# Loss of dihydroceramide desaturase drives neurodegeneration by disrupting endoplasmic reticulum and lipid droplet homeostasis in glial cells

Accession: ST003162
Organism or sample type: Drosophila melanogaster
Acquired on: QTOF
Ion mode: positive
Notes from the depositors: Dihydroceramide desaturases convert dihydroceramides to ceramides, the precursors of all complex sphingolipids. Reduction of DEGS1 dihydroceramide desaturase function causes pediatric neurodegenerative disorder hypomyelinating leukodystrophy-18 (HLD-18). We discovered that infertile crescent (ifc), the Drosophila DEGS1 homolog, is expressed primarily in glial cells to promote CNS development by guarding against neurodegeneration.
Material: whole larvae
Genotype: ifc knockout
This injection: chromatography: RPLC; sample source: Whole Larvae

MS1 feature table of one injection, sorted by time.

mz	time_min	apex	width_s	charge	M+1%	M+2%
191.084	1.59	1.6e3	5	-	-	-
366.110	1.59	1.4e3	5	-	-	-
94.044	1.59	1.4e3	14	-	-	-
402.284	1.59	1.4e3	9	-	-	-
213.110	1.60	8.6e3	7	-	-	-
149.074	1.60	5.7e3	6	-	-	-
279.137	1.60	4.7e3	7	1	24	-
531.463	1.60	4.6e3	7	1	42	-
229.103	1.60	4.3e3	8	-	-	-
194.117	1.60	3.2e3	7	-	-	-
247.094	1.60	3.2e3	5	-	-	-
249.160	1.60	2.9e3	6	-	-	-
170.116	1.60	2.1e3	7	-	-	-
291.121	1.60	2.1e3	7	-	-	-
88.076	1.60	1.9e3	6	-	-	-
88.086	1.60	1.9e3	5	-	-	-
171.102	1.60	1.7e3	5	-	-	-
113.062	1.60	1.7e3	3	-	-	-
375.067	1.60	1.7e3	11	-	-	-
287.090	1.60	1.5e3	4	-	-	-
312.201	1.60	1.4e3	5	-	-	-
251.085	1.60	1.4e3	4	-	-	-
454.184	1.61	9.5e3	7	1	27	14
460.140	1.61	9.2e3	6	1	21	16
359.104	1.61	8.5e3	7	1	17	18
209.139	1.61	6.5e3	7	-	-	-
450.152	1.61	6.5e3	6	1	29	16
343.130	1.61	5.7e3	6	-	-	-
266.236	1.61	4.6e3	7	2	41	-
99.080	1.61	3.7e3	8	-	-	-
882.568	1.61	3.5e3	5	1	62	-
207.123	1.61	2.5e3	8	-	-	-
283.150	1.61	2.0e3	8	-	-	-
288.150	1.61	2.0e3	8	-	-	-
549.401	1.61	1.6e3	6	-	-	-
359.143	1.61	1.6e3	7	-	-	-
99.044	1.61	1.5e3	17	-	-	-
226.163	1.61	1.4e3	5	-	-	-
281.093	1.61	1.4e3	6	-	-	-
199.098	1.61	1.4e3	5	-	-	-
